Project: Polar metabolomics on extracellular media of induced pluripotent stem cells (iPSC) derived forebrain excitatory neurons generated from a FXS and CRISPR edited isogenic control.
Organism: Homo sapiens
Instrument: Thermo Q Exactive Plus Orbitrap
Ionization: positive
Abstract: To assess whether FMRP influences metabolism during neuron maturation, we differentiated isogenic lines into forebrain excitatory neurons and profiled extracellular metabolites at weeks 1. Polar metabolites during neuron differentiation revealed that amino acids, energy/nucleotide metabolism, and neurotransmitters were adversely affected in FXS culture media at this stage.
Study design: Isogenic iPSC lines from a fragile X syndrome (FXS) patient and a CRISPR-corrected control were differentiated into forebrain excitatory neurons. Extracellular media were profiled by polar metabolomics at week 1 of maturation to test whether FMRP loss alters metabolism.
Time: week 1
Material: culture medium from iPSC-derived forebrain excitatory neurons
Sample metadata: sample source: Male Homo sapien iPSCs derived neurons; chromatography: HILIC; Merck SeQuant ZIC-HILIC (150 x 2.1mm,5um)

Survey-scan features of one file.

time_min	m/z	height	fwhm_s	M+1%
4.25	136.067	4.3e4	25	-
4.25	137.090	3.7e4	7	-
4.27	128.071	4.5e5	23	-
4.27	100.051	9.0e4	58	-
4.27	168.149	5.2e4	45	-
4.27	212.105	4.9e4	23	-
4.27	479.192	3.9e4	13	-
4.27	368.425	3.5e4	10	-
4.30	266.079	9.9e4	23	-
4.30	194.104	4.6e4	48	-
4.30	141.139	4.1e4	9	-
4.30	249.134	3.9e4	30	-
4.32	122.060	5.1e4	28	-
4.32	225.123	3.4e4	16	-
4.34	455.185	1.4e5	22	31
4.34	260.071	9.8e4	22	-
4.34	96.056	9.1e4	10	-
4.34	489.212	4.7e4	12	-
4.34	142.061	4.4e4	46	-
4.34	306.072	3.9e4	10	-
4.37	267.173	1.5e5	20	-
4.37	140.038	8.1e4	20	-
4.37	326.280	4.2e4	10	-
4.37	178.035	4.0e4	9	-
4.39	154.123	5.3e4	57	-
4.39	212.084	4.9e4	12	-
4.39	134.027	4.7e4	12	-
4.39	135.080	3.9e4	16	-
4.39	132.089	3.7e4	16	-
4.42	200.102	1.0e5	13	-
4.42	433.203	5.3e4	13	-
4.42	133.101	4.6e4	39	-
4.42	84.064	4.2e4	17	-
4.44	222.085	3.7e5	17	8
4.44	149.082	2.4e5	143	-
4.44	148.087	2.0e5	117	-
4.44	132.066	1.4e5	20	-
4.44	155.081	1.2e5	58	-
4.44	258.133	9.9e4	20	-
4.44	108.056	7.3e4	83	-
4.44	133.076	6.3e4	59	-
4.44	167.118	5.6e4	54	-
4.44	124.040	4.5e4	29	-
4.44	251.069	4.5e4	20	-
4.44	200.082	4.0e4	9	-
4.44	192.077	3.2e4	17	-
4.46	137.082	2.6e5	111	-
4.46	183.076	2.3e5	15	-
4.46	112.051	1.5e5	54	-
4.46	281.106	9.0e4	30	-
4.46	283.122	7.4e4	65	-
4.46	106.053	6.6e4	38	-
4.46	197.128	5.8e4	83	-
4.46	178.132	4.6e4	35	-
4.49	194.067	1.5e5	23	-
4.49	125.090	4.9e4	19	-
4.49	159.076	3.7e4	30	-
4.49	182.190	3.7e4	15	-
4.49	203.184	3.4e4	15	-
4.51	126.066	3.3e5	137	-
4.51	138.066	2.5e5	57	-
4.51	118.090	1.1e5	58	-
4.51	114.055	1.1e5	152	-
4.51	161.096	9.6e4	153	-
4.51	193.108	9.6e4	103	-
4.51	191.093	9.3e4	58	-
4.51	90.055	8.7e4	26	-
4.51	169.108	8.2e4	61	-
4.51	221.092	7.4e4	15	-
4.51	393.297	6.4e4	140	-
4.51	264.082	6.4e4	19	-
4.51	147.055	5.9e4	26	-
4.51	134.118	5.6e4	32	-
4.51	264.109	5.3e4	25	-
4.51	227.103	4.9e4	16	-
4.51	127.062	4.4e4	19	-
4.51	238.180	4.2e4	10	-
4.51	245.149	3.6e4	19	-
4.51	388.342	3.5e4	15	-
4.54	122.071	3.7e5	147	-
4.54	179.093	1.5e5	126	-
4.54	215.139	1.1e5	23	-
4.54	209.103	1.0e5	22	-
4.54	99.067	7.9e4	67	-
4.54	177.077	7.3e4	51	-
4.54	207.124	4.4e4	22	-
4.54	211.108	3.6e4	9	-
4.56	143.154	2.7e5	33	-
4.56	184.097	1.4e5	27	-
4.56	164.067	1.0e5	55	-
4.56	243.103	7.0e4	17	-
4.56	195.113	5.8e4	46	-
4.56	182.056	5.3e4	14	-
4.56	194.137	4.9e4	49	-
4.59	154.097	2.1e5	146	-
4.61	277.199	2.0e5	160	-
4.61	125.038	5.7e4	49	-
4.61	208.170	3.9e4	10	-
4.61	74.099	3.8e4	10	-
4.63	163.087	4.6e4	13	-
4.63	104.037	4.1e4	38	-
4.63	124.041	4.0e4	22	-
4.63	191.085	4.0e4	22	-
4.66	210.134	2.5e5	17	-
4.66	116.107	1.3e5	132	-
4.66	117.074	5.9e4	35	-
4.66	141.085	3.0e4	7	-
4.68	148.097	1.1e5	61	-
4.68	250.043	8.4e4	7	-
4.68	111.067	6.9e4	119	-
4.68	123.081	5.1e4	58	-
4.68	109.101	4.8e4	13	-
4.68	236.164	4.7e4	42	-
4.68	175.144	4.2e4	7	-
4.71	115.087	4.2e5	146	-
4.71	146.118	3.3e5	19	-
4.71	75.100	3.0e5	159	-
4.71	84.081	2.4e5	152	-
4.71	166.073	1.7e5	9	-
4.71	267.077	1.6e5	17	-
4.71	87.056	1.6e5	126	-
4.71	129.066	1.3e5	90	-
4.71	122.081	7.9e4	7	-
4.71	129.139	6.1e4	123	-
4.71	173.128	5.9e4	23	-
4.71	140.071	5.8e4	136	-
4.71	101.116	5.0e4	28	-
4.71	141.051	4.7e4	49	-
4.73	86.061	2.9e5	197	-
4.73	237.091	1.1e5	10	-
4.73	135.092	4.2e4	19	-
4.73	180.129	3.9e4	9	-
4.75	209.095	3.0e5	9	-
4.75	227.085	1.5e5	19	-
4.75	419.115	1.0e5	10	-
4.75	123.067	9.3e4	52	-
4.75	252.048	9.0e4	17	-
4.78	193.095	2.0e5	11	-
4.78	109.076	1.9e5	20	-
4.80	218.139	2.2e5	14	-
4.80	421.137	2.1e5	29	-
4.80	208.097	1.6e5	24	-
4.83	280.121	2.8e5	47	-
4.83	333.147	2.5e5	27	-
4.83	126.092	1.4e5	22	-
4.83	115.123	1.3e5	114	-
4.85	166.068	3.5e5	14	-
4.85	198.079	2.7e5	19	-
4.85	108.053	2.5e5	19	-
4.85	212.090	1.9e5	11	-
4.85	400.101	1.8e5	9	-
4.85	251.054	1.6e5	14	-
4.87	166.019	4.2e5	14	-
4.87	156.077	2.7e5	105	-
4.87	154.053	2.6e5	21	-
4.87	104.061	1.7e5	10	-
4.87	172.076	1.6e5	21	-
4.87	394.161	1.6e5	20	-
4.90	552.163	3.8e5	10	-
4.90	518.213	3.4e5	17	-
4.90	162.092	2.1e5	7	-
4.90	440.094	1.8e5	19	-
4.90	366.094	1.8e5	21	-
4.90	94.066	1.7e5	27	-
4.90	119.086	1.6e5	23	-
4.90	372.103	1.5e5	19	-
4.90	105.045	1.3e5	197	-
4.90	269.137	1.2e5	24	-
4.92	235.080	4.4e5	44	-
4.92	411.062	3.9e5	9	-
4.92	369.112	3.8e5	16	-
4.92	389.080	3.1e5	13	-
4.92	391.094	2.1e5	19	-
4.92	404.218	2.0e5	23	-
4.92	584.172	1.8e5	10	-
4.92	132.081	1.7e5	17	-
4.92	372.319	1.6e5	140	-
4.92	213.094	1.5e5	30	-
4.92	101.108	1.4e5	167	-
4.92	79.055	1.1e5	23	-
4.94	172.116	4.0e5	72	-
4.94	534.191	3.8e5	10	-
4.94	397.111	3.6e5	21	-
4.94	261.121	1.5e5	43	-
4.97	161.107	3.0e5	13	-
4.97	220.040	2.6e5	126	-
4.97	561.208	1.6e5	21	-
4.99	120.038	4.4e5	19	-
4.99	166.017	4.0e5	19	-
4.99	310.128	2.6e5	32	-
4.99	257.147	2.6e5	17	-
4.99	274.107	1.5e5	19	-
4.99	365.207	1.3e5	24	-
4.99	562.177	1.2e5	11	-
5.02	166.156	3.5e5	4	-
5.02	106.065	2.3e5	9	-
5.02	166.062	2.2e5	7	-
5.02	232.040	1.7e5	69	-
5.02	137.082	1.7e5	10	-
5.02	237.196	1.5e5	29	-
5.02	540.195	1.4e5	20	-
5.02	383.217	1.1e5	33	-
5.04	200.184	9.8e4	29	-
5.04	172.111	7.3e4	13	-
5.06	119.073	3.4e5	6	-
5.06	182.081	2.3e5	22	-
5.06	180.102	1.8e5	37	-
5.06	400.101	1.5e5	19	-
5.06	139.123	1.5e5	29	-
5.06	251.054	1.4e5	20	-
5.06	325.191	1.2e5	23	-
5.09	253.121	3.7e5	16	-
5.09	236.073	2.8e5	23	-
5.09	192.102	2.6e5	30	-
5.09	165.077	1.1e5	22	-
5.09	126.092	8.6e4	23	-
5.09	100.051	8.1e4	19	-
5.11	136.076	4.3e5	27	-
5.11	213.160	8.7e4	20	-
5.11	151.087	8.4e4	19	-
5.11	187.108	7.7e4	22	-
5.11	169.108	7.6e4	22	-
5.11	102.055	6.7e4	17	-
5.13	276.144	3.7e5	21	-
5.13	111.092	2.8e5	9	-
5.13	122.097	2.4e5	43	-
5.13	374.023	1.8e5	16	-
5.13	400.244	1.4e5	10	-
5.13	204.102	1.3e5	20	-
5.13	150.066	9.5e4	19	-
5.13	527.224	8.8e4	14	-
5.13	155.081	7.5e4	22	-
5.13	102.067	5.9e4	14	-
5.13	183.149	5.2e4	16	-
5.16	302.125	1.5e5	14	-
5.16	152.071	1.3e5	23	-
5.16	212.106	1.3e5	10	-
5.16	118.090	1.1e5	17	-
5.16	275.103	1.1e5	10	-
5.16	200.054	6.7e4	12	-
5.16	196.080	5.7e4	22	-
5.16	338.118	5.4e4	12	-
5.16	236.164	4.7e4	16	-
5.18	107.061	2.2e5	40	-
5.18	178.086	1.9e5	23	-
5.18	152.082	1.7e5	33	-
5.18	150.077	1.6e5	23	-
5.18	186.124	1.3e5	26	-
5.18	164.093	1.3e5	20	-
5.18	174.112	1.2e5	24	-
5.18	110.060	1.2e5	27	-
5.18	428.275	9.1e4	14	-
5.18	268.104	8.1e4	20	-
5.18	279.093	7.0e4	20	-
5.18	167.118	6.6e4	19	-
5.18	207.101	6.6e4	17	-
5.18	446.168	6.2e4	12	-
5.18	154.123	6.2e4	23	-
5.18	100.040	6.1e4	19	-
5.18	150.128	5.5e4	23	-
5.21	101.071	2.5e5	26	-
5.21	163.098	2.5e5	24	-
5.21	112.051	2.2e5	23	-
5.21	84.081	2.0e5	34	-
5.21	109.076	1.9e5	26	-
5.21	149.082	1.7e5	27	-
5.21	213.123	1.6e5	27	-
5.21	138.066	1.6e5	20	-
5.21	154.097	1.6e5	27	-
5.21	204.088	1.4e5	24	-
5.21	284.197	1.1e5	13	-
5.21	138.043	1.0e5	12	-
5.21	220.133	1.0e5	27	-
5.21	127.050	9.7e4	29	-
5.21	139.087	9.3e4	23	-
5.21	142.086	9.2e4	23	-
5.21	283.122	8.6e4	23	-
5.21	405.200	7.5e4	14	-
5.21	153.077	7.4e4	16	-
5.21	130.098	7.4e4	20	-
5.21	153.066	7.3e4	16	-
5.21	153.102	7.3e4	24	-
5.21	117.066	6.8e4	23	-
5.21	189.123	5.7e4	12	-
5.21	99.067	5.7e4	10	-
5.21	99.075	5.6e4	16	-
5.21	152.057	5.2e4	17	-
5.21	131.082	4.7e4	20	-
5.21	186.087	4.7e4	12	-
5.23	122.071	3.0e5	32	-
5.23	175.002	2.0e5	20	-
5.23	115.123	1.9e5	32	-
5.23	114.055	1.5e5	23	-
5.23	175.098	1.2e5	22	-
5.23	118.091	1.2e5	17	-
5.23	123.067	9.5e4	24	-
5.23	193.109	7.9e4	17	-
5.23	89.108	6.7e4	14	-
5.23	181.108	6.0e4	19	-
5.23	178.109	5.8e4	20	-
5.23	182.092	5.7e4	19	-
5.23	258.133	5.2e4	12	-
5.23	175.119	5.0e4	17	-
5.23	162.076	4.2e4	14	-
5.26	170.081	2.2e5	27	-
5.26	145.134	2.1e5	34	-
5.26	216.066	2.0e5	26	-
5.26	277.199	2.0e5	26	-
5.26	156.991	1.6e5	24	-
5.26	214.144	1.6e5	17	-
5.26	210.112	1.4e5	24	-
5.26	252.048	1.4e5	27	-
5.26	148.097	1.4e5	26	-
5.26	87.056	1.3e5	26	-
5.26	120.102	1.2e5	22	-
5.26	179.093	1.2e5	24	-
5.26	178.072	9.7e4	23	-
5.26	169.097	8.8e4	24	-
5.26	155.093	8.8e4	22	-
5.26	182.104	8.3e4	7	-
5.26	165.114	8.1e4	13	-
5.26	159.149	7.0e4	23	-
5.26	303.123	6.3e4	19	-
5.26	176.093	5.7e4	16	-
5.26	162.102	5.7e4	12	-
5.26	196.133	4.5e4	13	-
5.26	180.113	4.4e4	9	-
5.28	128.954	1.9e5	14	-
5.28	97.992	1.4e5	30	-
5.28	148.087	1.3e5	24	-
5.28	146.081	1.3e5	30	-
5.28	126.055	1.3e5	22	-
5.28	131.163	1.1e5	26	-
5.28	160.097	7.4e4	24	-
5.28	141.102	7.1e4	24	-
5.28	254.175	4.6e4	16	-
5.30	244.118	3.0e5	14	-
5.30	159.113	2.0e5	34	-
5.30	214.099	1.7e5	49	-
5.30	138.103	8.9e4	24	-
5.30	217.097	8.1e4	16	-
5.30	186.033	7.7e4	13	-
5.30	268.140	6.3e4	9	-
5.30	124.041	5.9e4	14	-
5.30	170.129	5.7e4	17	-
5.30	209.128	5.7e4	19	-
5.30	156.102	4.7e4	9	-
5.33	174.076	4.5e5	16	-
5.33	198.112	1.1e5	29	-
5.33	170.096	9.6e4	29	-
5.33	326.192	8.9e4	7	-
5.33	210.134	7.9e4	22	-
5.33	124.076	7.6e4	20	-
5.33	240.142	6.7e4	13	-
5.33	139.988	6.3e4	22	-
5.33	112.040	6.0e4	16	-
5.33	112.076	6.0e4	14	-
5.33	82.066	5.4e4	10	-
5.33	335.130	4.8e4	9	-
5.35	176.066	2.3e5	10	-
5.35	370.233	1.6e5	13	-
5.35	195.088	1.4e5	29	-
5.35	87.092	1.2e5	27	-
5.35	150.103	1.1e5	26	-
5.35	126.103	8.7e4	22	-
5.35	209.092	8.4e4	14	-
5.35	138.055	8.4e4	24	-
5.35	192.138	6.8e4	22	-
5.35	236.124	6.6e4	7	-
5.35	253.085	6.3e4	14	-
5.35	177.077	5.0e4	16	-
5.35	175.144	4.7e4	10	-
5.35	96.081	4.2e4	19	-
5.38	129.139	1.6e5	27	-
5.38	221.092	1.5e5	10	-
5.38	118.082	1.3e5	14	-
5.38	179.154	8.4e4	13	-
5.38	130.050	7.7e4	13	-
5.38	132.053	7.0e4	11	-
5.38	288.192	6.5e4	14	-
5.38	132.088	6.5e4	17	-
5.38	185.128	6.0e4	17	-
5.38	198.124	5.5e4	14	-
5.40	472.176	3.6e5	7	-
5.40	139.018	2.5e5	39	-
5.40	158.154	1.9e5	34	-
5.40	128.082	1.4e5	29	-
5.40	514.312	1.2e5	9	-
5.40	252.102	7.4e4	11	-
5.40	175.087	6.7e4	20	-
5.40	149.071	6.6e4	17	-
5.42	521.169	2.5e5	10	-
5.42	86.099	2.0e5	9	-
5.42	86.100	2.0e5	9	-
5.42	132.095	2.0e5	6	-
5.42	195.121	1.5e5	24	-
5.42	157.097	1.1e5	27	-
5.42	132.151	8.7e4	10	-
5.42	170.118	7.6e4	26	-
5.42	115.050	7.0e4	19	-
